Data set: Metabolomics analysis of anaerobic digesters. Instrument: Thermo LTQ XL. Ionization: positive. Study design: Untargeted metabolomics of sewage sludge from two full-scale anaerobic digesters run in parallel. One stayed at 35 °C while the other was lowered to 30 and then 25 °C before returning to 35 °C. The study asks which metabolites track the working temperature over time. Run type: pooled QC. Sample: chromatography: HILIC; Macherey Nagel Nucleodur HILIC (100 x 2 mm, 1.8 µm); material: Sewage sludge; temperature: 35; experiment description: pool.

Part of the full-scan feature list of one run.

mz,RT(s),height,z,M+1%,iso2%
229.101,384,6.1e4,-,-,-
120.966,384,1.2e4,-,-,-
104.992,385,4.3e4,-,-,-
152.959,385,9.3e3,-,-,-
469.339,385,8.3e3,-,-,-
60.044,385,2.5e5,-,-,-
340.144,385,1.5e4,-,-,-
67.029,385,8.7e3,-,-,-
193.143,385,8.5e3,-,-,-
113.047,385,8.3e3,-,-,-
287.154,385,8.1e3,-,-,-
246.242,386,8.5e3,-,-,-
120.966,387,1.9e4,-,-,-
455.177,387,9.0e3,-,-,-
228.092,387,8.9e3,-,-,-
286.150,388,4.3e4,-,-,-
430.264,388,2.2e4,-,-,-
250.080,388,1.0e4,-,-,-
451.193,388,7.8e3,-,-,-
254.175,391,5.2e4,1,23,-
448.275,391,2.0e4,1,24,-
379.147,391,1.9e4,-,-,-
522.596,391,9.2e3,-,-,-
495.193,392,2.4e4,-,-,-
512.415,392,1.0e4,-,-,-
453.326,393,1.8e4,-,-,-
498.400,394,1.6e4,-,-,-
81.044,394,9.7e3,-,-,-
475.306,394,8.0e3,-,-,-
287.116,394,5.5e4,-,-,-
153.059,395,2.1e4,-,-,-
190.012,395,1.5e4,-,-,-
469.203,395,1.4e4,-,-,-
331.008,395,9.7e3,-,-,-
286.120,395,8.4e3,-,-,-
290.085,395,8.1e3,-,-,-
307.063,396,9.5e3,-,-,-
83.060,397,1.5e4,-,-,-
104.992,397,9.2e3,-,-,-
475.337,398,1.4e4,-,-,-
81.988,398,9.6e3,-,-,-
459.351,399,1.2e4,-,-,-
268.104,400,3.7e5,1,7,-
511.395,400,2.6e5,1,28,-
153.053,400,1.1e4,-,-,-
511.188,400,1.1e4,-,-,-
326.157,400,1.1e4,-,-,-
435.326,400,9.0e3,-,-,-
498.238,400,7.8e3,-,-,-
165.109,401,3.8e4,-,-,-
494.299,401,1.2e4,-,-,-
379.147,401,1.1e4,-,-,-
476.305,402,9.4e4,1,19,-
306.059,402,7.3e4,-,-,-
453.357,402,2.0e4,-,-,-
453.330,402,1.9e4,-,-,-
59.061,402,9.3e3,-,-,-
114.091,403,1.8e4,-,-,-
326.378,403,1.4e4,-,-,-
302.268,403,1.1e4,-,-,-
344.228,403,1.0e4,-,-,-
546.398,404,9.4e3,-,-,-
60.044,404,3.5e5,1,1,-
342.212,404,6.6e4,-,-,-
74.096,404,6.3e4,-,-,-
471.182,404,6.0e4,1,20,-
497.234,404,3.4e4,-,-,-
474.290,404,2.6e4,-,-,-
381.152,404,2.3e4,-,-,-
274.237,404,1.3e4,-,-,-
513.402,404,9.8e3,-,-,-
355.135,404,8.4e3,-,-,-
453.322,405,1.2e4,-,-,-
267.171,405,8.5e3,-,-,-
244.092,406,1.8e5,1,9,-
411.321,406,1.0e4,-,-,-
406.202,407,2.0e5,1,25,4
360.222,407,3.8e4,-,-,-
286.106,407,9.5e3,-,-,-
165.109,408,6.8e4,1,10,-
487.177,408,2.1e4,-,-,-
282.048,408,1.6e4,-,-,-
363.141,408,1.6e4,-,-,-
343.215,408,1.1e4,-,-,-
302.145,408,8.4e3,-,-,-
223.074,409,1.4e4,-,-,-
304.299,411,2.5e4,-,-,-
495.219,411,1.1e4,-,-,-
300.289,412,1.3e5,1,14,-
358.342,412,2.7e4,-,-,-
274.238,412,2.0e4,-,-,-
513.229,412,1.1e4,-,-,-
216.159,412,1.1e4,-,-,-
274.303,412,8.1e3,-,-,-
346.331,412,8.1e3,-,-,-
276.280,413,6.3e4,-,-,-
274.265,413,4.4e4,-,-,-
274.288,413,3.0e4,-,-,-
378.321,413,9.7e3,-,-,-
60.044,413,3.2e5,-,-,-
274.284,413,3.3e4,-,-,-
111.066,413,3.0e4,-,-,-
286.273,413,2.6e4,-,-,-
274.286,413,2.6e4,-,-,-
275.269,413,1.7e4,-,-,-
274.294,413,1.5e4,-,-,-
274.339,413,1.3e4,-,-,-
124.095,413,8.5e3,-,-,-
274.245,413,8.0e3,-,-,-
59.060,414,1.8e4,-,-,-
643.468,414,1.7e4,-,-,-
274.291,414,1.4e4,-,-,-
262.237,414,1.2e4,-,-,-
275.284,414,1.1e4,-,-,-
272.258,415,1.3e5,1,19,24
118.086,415,5.8e4,-,-,-
330.311,415,3.1e4,-,-,-
113.071,415,1.2e4,-,-,-
614.446,416,1.8e4,2,109,-
672.488,416,1.3e4,-,-,-
585.425,417,3.1e4,2,58,-
556.404,417,2.7e4,1,36,-
275.271,417,2.4e4,-,-,-
518.316,417,1.6e4,-,-,-
643.970,417,1.5e4,-,-,-
331.340,417,9.7e3,-,-,-
258.242,418,2.0e5,1,11,-
358.368,418,3.2e4,-,-,-
316.295,418,2.2e4,-,-,-
521.334,418,2.0e4,-,-,-
286.107,418,1.4e4,-,-,-
586.428,418,9.8e3,-,-,-
81.044,418,8.6e3,-,-,-
527.383,419,3.4e4,2,48,-
242.284,420,2.7e5,1,13,-
541.260,420,2.9e4,1,25,-
140.001,420,1.8e4,-,-,-
274.300,420,9.0e3,-,-,-
79.989,421,2.5e5,-,-,-
284.098,421,2.0e5,1,9,-
520.331,421,8.4e4,-,-,-
165.109,421,7.4e4,-,-,-
274.281,421,5.2e4,-,-,-
322.054,421,4.4e4,-,-,-
368.425,421,4.4e4,1,35,-
498.363,421,2.4e4,2,95,-
556.907,421,2.2e4,2,44,-
537.329,421,8.2e3,-,-,-
64.015,422,5.4e4,-,-,-
356.352,422,3.1e4,-,-,-
176.139,422,2.1e4,-,-,-
303.308,422,1.6e4,-,-,-
557.255,422,8.3e3,-,-,-
318.300,423,3.7e5,1,15,-
246.242,423,5.2e4,1,15,-
260.221,423,1.2e4,-,-,-
225.134,423,1.1e4,-,-,-
144.981,424,4.0e4,-,-,-
328.321,424,2.8e4,-,-,-
492.303,424,1.5e4,-,-,-
164.105,424,1.3e4,-,-,-
313.154,424,1.3e4,-,-,-
284.331,424,1.0e4,-,-,-
578.919,424,1.0e4,-,-,-
166.113,424,9.3e3,-,-,-
302.305,425,7.8e4,-,-,-
549.397,425,1.5e4,-,-,-
370.331,426,4.3e4,-,-,-
362.326,426,1.5e4,-,-,-
520.375,426,1.0e4,2,95,-
391.224,426,9.1e3,-,-,-
330.336,427,3.7e4,-,-,-
234.206,427,1.1e4,-,-,-
390.357,427,1.0e4,-,-,-
371.265,428,2.4e4,-,-,-
143.081,428,1.1e4,-,-,-
688.484,428,9.3e3,-,-,-
79.989,429,2.6e5,-,-,-
262.201,429,1.5e4,-,-,-
178.125,429,1.2e4,-,-,-
244.263,430,1.1e5,1,13,-
164.106,430,3.1e4,-,-,-
114.091,430,1.8e4,-,-,-
429.318,430,1.7e4,-,-,-
371.334,430,1.2e4,-,-,-
438.378,430,1.0e4,-,-,-
166.106,431,6.8e4,-,-,-
372.347,431,4.2e4,1,23,-
536.326,431,2.8e4,-,-,-
326.066,431,1.1e4,-,-,-
432.280,431,9.8e3,-,-,-
204.141,431,9.6e3,-,-,-
564.357,432,8.0e4,1,24,-
585.287,432,3.6e4,-,-,-
572.399,432,2.0e4,-,-,-
164.115,432,2.0e4,-,-,-
286.108,432,1.9e4,-,-,-
214.253,432,1.5e4,-,-,-
344.166,432,1.2e4,-,-,-
630.441,432,1.1e4,-,-,-
325.069,432,1.0e4,-,-,-
359.222,432,9.7e3,-,-,-
314.268,432,8.3e3,-,-,-
246.206,433,1.6e5,-,-,-
64.015,433,4.8e4,-,-,-
218.211,433,4.3e4,-,-,-
164.107,433,3.6e4,-,-,-
164.103,433,1.5e4,-,-,-
164.116,433,1.5e4,-,-,-
288.253,434,1.1e5,1,14,-
88.075,434,8.3e4,-,-,-
325.072,434,1.9e4,-,-,-
228.268,434,1.2e4,-,-,-
398.002,434,1.0e4,-,-,-
409.221,434,9.8e3,-,-,-
81.044,434,9.2e3,-,-,-
112.896,434,9.2e3,-,-,-
278.211,435,1.2e4,-,-,-
165.109,436,1.1e5,-,-,-
200.237,436,3.5e4,-,-,-
586.289,436,1.1e4,-,-,-
247.209,437,2.6e4,-,-,-
514.357,437,2.0e4,-,-,-
124.094,437,1.0e4,-,-,-
334.295,438,7.0e4,1,20,-
186.221,438,2.2e4,-,-,-
230.251,438,1.6e4,-,-,-
258.278,439,1.8e4,-,-,-
302.268,439,1.2e4,-,-,-
479.276,439,1.0e4,-,-,-
378.321,439,8.6e3,-,-,-
580.352,439,2.8e4,-,-,-
199.039,439,9.2e3,-,-,-
316.196,440,2.2e4,-,-,-
360.737,440,2.0e4,-,-,-
164.117,440,1.4e4,-,-,-
456.316,440,1.2e4,-,-,-
66.149,440,1.1e4,-,-,-
337.125,441,2.8e4,-,-,-
316.196,441,2.0e4,-,-,-
398.274,441,1.2e4,-,-,-
199.180,441,1.1e4,-,-,-
359.239,442,2.7e4,-,-,-
146.094,442,1.2e4,-,-,-
326.305,442,1.1e4,-,-,-
95.060,442,1.1e4,-,-,-
204.141,442,1.1e4,-,-,-
526.430,442,1.0e4,-,-,-
60.044,443,3.6e5,-,-,-
321.152,443,1.6e4,-,-,-
306.263,443,1.5e4,-,-,-
601.282,443,1.3e4,-,-,-
318.300,443,1.2e4,-,-,-
403.229,443,1.1e4,-,-,-
376.226,443,1.1e4,-,-,-
608.384,444,6.3e4,1,36,-
286.273,444,5.7e4,-,-,-
289.113,444,1.2e4,-,-,-
166.113,444,1.0e4,-,-,-
139.016,444,9.1e3,-,-,-
629.314,445,2.8e4,-,-,-
406.203,445,1.9e4,-,-,-
562.341,445,1.4e4,-,-,-
298.185,446,9.6e4,-,-,-
502.373,446,1.5e4,-,-,-
204.994,446,1.3e4,-,-,-
146.098,446,8.3e3,-,-,-
130.159,447,3.2e5,-,-,-
345.188,447,2.1e4,-,-,-
274.237,447,2.0e4,-,-,-
165.109,447,1.1e5,-,-,-
358.224,447,1.0e4,-,-,-
323.206,447,8.2e3,-,-,-
407.205,448,7.8e3,-,-,-
399.357,449,2.1e4,-,-,-
164.115,449,1.3e4,-,-,-
297.126,449,1.2e4,-,-,-
124.095,449,1.0e4,-,-,-
362.232,449,1.0e4,-,-,-
319.115,450,8.6e4,-,-,-
501.785,450,1.1e4,-,-,-
60.044,451,3.6e5,-,-,-
359.251,451,1.7e4,-,-,-
131.162,451,1.6e4,-,-,-
390.357,451,1.0e4,-,-,-
698.484,452,8.2e4,1,26,-
207.159,452,1.4e4,-,-,-
326.067,452,1.3e4,-,-,-
284.098,453,8.4e3,-,-,-
698.486,454,5.3e4,2,79,-
286.119,454,2.6e4,-,-,-
378.238,454,1.6e4,-,-,-
340.259,454,2.1e5,2,30,-
652.411,454,4.7e4,1,35,-
673.340,454,2.1e4,-,-,-
364.091,454,1.5e4,-,-,-
66.149,454,1.2e4,-,-,-
737.564,455,2.0e5,1,43,-
361.229,455,1.2e5,2,38,-
265.154,455,3.6e4,-,-,-
358.269,455,2.9e4,-,-,-
268.096,455,2.8e4,-,-,-
624.379,455,1.8e4,-,-,-
780.456,455,1.6e4,-,-,-
482.405,455,1.2e4,-,-,-
650.394,455,9.9e3,-,-,-
754.439,456,2.5e4,-,-,-
146.093,456,2.0e4,-,-,-
606.368,456,1.7e4,-,-,-
288.117,456,1.5e4,-,-,-
260.221,456,1.5e4,-,-,-
320.118,456,1.3e4,-,-,-
194.625,456,1.2e4,-,-,-
325.073,457,2.4e4,-,-,-
359.222,458,4.1e4,1,33,-
359.243,458,3.9e4,2,43,-
755.431,458,1.9e4,1,64,-
144.981,459,2.8e4,-,-,-
279.159,459,1.7e4,-,-,-
165.965,459,1.3e4,-,-,-
279.170,460,6.8e4,-,-,-
359.223,460,4.3e4,-,-,-
668.406,460,2.1e4,-,-,-
739.571,460,1.6e4,-,-,-
286.105,460,1.4e4,-,-,-
178.125,460,1.2e4,-,-,-
262.201,462,1.8e4,-,-,-
202.180,462,1.8e4,-,-,-
753.435,462,6.2e4,-,-,-
114.091,462,2.2e4,-,-,-
318.181,462,1.6e4,-,-,-
331.172,462,1.1e4,-,-,-
123.091,463,3.1e5,-,-,-
247.209,463,2.4e4,-,-,-
696.436,464,4.2e4,1,25,-
155.154,464,3.3e4,-,-,-
286.119,464,3.2e4,-,-,-
717.366,464,2.7e4,-,-,-
289.096,464,2.0e4,-,-,-
359.725,464,1.6e4,-,-,-
326.067,464,1.4e4,-,-,-
502.373,464,1.1e4,-,-,-
165.109,465,1.7e5,-,-,-
286.108,465,1.7e4,-,-,-
69.044,465,1.1e4,-,-,-
246.206,466,1.9e5,-,-,-
196.952,466,1.3e4,-,-,-
362.210,466,1.2e4,-,-,-
251.069,466,1.1e4,-,-,-
199.180,466,1.0e4,-,-,-
122.096,467,2.6e4,-,-,-
161.107,468,4.5e4,-,-,-
144.080,468,2.4e4,-,-,-
367.230,468,1.8e4,2,54,-
502.286,468,8.4e3,-,-,-
197.164,469,1.3e4,-,-,-
372.347,470,1.2e4,-,-,-
289.113,470,7.8e3,-,-,-
379.248,470,4.3e4,-,-,-
370.734,470,9.8e3,-,-,-
391.283,470,8.8e3,-,-,-
164.105,471,4.8e4,-,-,-
163.968,471,2.2e4,-,-,-
761.394,471,1.3e4,-,-,-
419.276,471,9.5e3,-,-,-
97.076,471,7.9e3,-,-,-
79.989,472,3.5e5,-,-,-
165.109,472,2.3e5,-,-,-
344.254,472,3.2e4,-,-,-
740.464,472,2.6e4,1,30,-
370.179,472,1.4e4,-,-,-
164.049,472,1.2e4,-,-,-
356.351,472,1.1e4,-,-,-
281.116,472,1.1e4,-,-,-
225.134,472,1.0e4,-,-,-
83.060,472,1.0e4,-,-,-
411.321,472,9.5e3,-,-,-
178.125,473,2.6e4,-,-,-
379.750,473,2.2e4,-,-,-
389.713,473,1.8e4,-,-,-
712.432,473,1.0e4,-,-,-
479.276,473,9.4e3,-,-,-
286.129,473,8.4e3,-,-,-
146.099,473,8.2e3,-,-,-
167.963,474,1.2e4,-,-,-
164.119,475,1.5e4,-,-,-
232.190,477,1.4e4,-,-,-
275.277,477,8.6e3,-,-,-
64.015,478,7.3e4,-,-,-
325.072,478,1.7e4,-,-,-
392.748,478,1.5e4,-,-,-
160.107,478,1.1e4,-,-,-
153.089,478,8.3e3,-,-,-
60.044,478,3.8e5,-,-,-
411.726,478,2.5e4,2,32,-
784.489,478,1.2e4,-,-,-
124.086,478,1.1e4,-,-,-
609.175,478,9.1e3,-,-,-
111.066,478,8.1e3,-,-,-
401.261,479,6.4e4,2,52,-
